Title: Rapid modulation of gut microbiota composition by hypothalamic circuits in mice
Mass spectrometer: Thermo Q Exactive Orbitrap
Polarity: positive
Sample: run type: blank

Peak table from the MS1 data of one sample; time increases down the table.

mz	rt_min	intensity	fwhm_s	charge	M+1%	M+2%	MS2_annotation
82.0482	0.10	6.2e5	19	-	-	-
105.0423	0.21	9.3e5	10	-	-	-
83.0603	0.27	5.2e7	23	-	-	-
64.0160	0.27	8.2e5	46	-	-	-
108.0681	0.32	5.9e5	16	-	-	-
81.0448	0.48	1.5e7	13	-	-	-	C4H5N2+
107.9668	0.48	4.6e5	26	-	-	-
108.0681	0.54	5.5e5	29	-	-	-
680.4798	0.86	8.2e6	10	-	-	-
228.1957	0.92	5.2e6	10	1	13	-	C13H26NO2+
244.1905	0.92	4.6e6	13	-	-	-	C13H26NO3+
338.3413	0.92	1.8e6	13	-	-	-
294.2272	0.92	5.8e5	13	-	-	-
95.0855	0.92	5.3e5	30	-	-	-
171.1491	0.98	4.3e6	13	1	9	-	C9H19N2O+
207.1590	0.98	3.3e6	13	-	-	-	C10H23O4+
224.1855	0.98	2.5e6	13	-	-	-
179.0637	0.98	1.9e6	13	1	8	-
168.1018	0.98	1.2e6	10	1	12	-	C9H14NO2+
212.1279	0.98	7.9e5	13	-	-	-	C11H18NO3+
251.1850	0.98	5.6e5	17	-	-	-
83.0603	1.03	1.1e8	30	1	5	-
81.0448	1.03	1.7e7	30	-	-	-	C4H5N2+
210.1487	1.03	1.0e7	13	1	11	13	C12H20NO2+
74.0600	1.03	5.8e6	10	-	-	-
140.1069	1.03	4.6e6	10	-	-	-	C8H14NO+
195.1226	1.03	3.5e6	13	-	-	-
130.1590	1.03	2.8e6	59	-	-	-
256.1751	1.03	1.6e6	13	1	10	-	C10H22O6 [M+NH4]+
64.0160	1.03	1.6e6	13	-	-	-
84.0807	1.03	1.5e6	26	-	-	-
226.1435	1.03	1.5e6	13	1	11	-	C12H20NO3+
105.0423	1.03	1.4e6	13	-	-	-
60.0446	1.03	1.3e6	13	-	-	-
239.1485	1.03	1.2e6	13	-	-	-
300.2012	1.03	1.1e6	13	1	14	-
182.9850	1.03	1.0e6	13	-	-	-
84.0573	1.03	9.2e5	23	-	-	-
432.2797	1.03	7.0e5	13	1	17	-
79.0291	1.03	5.6e5	182	-	-	-
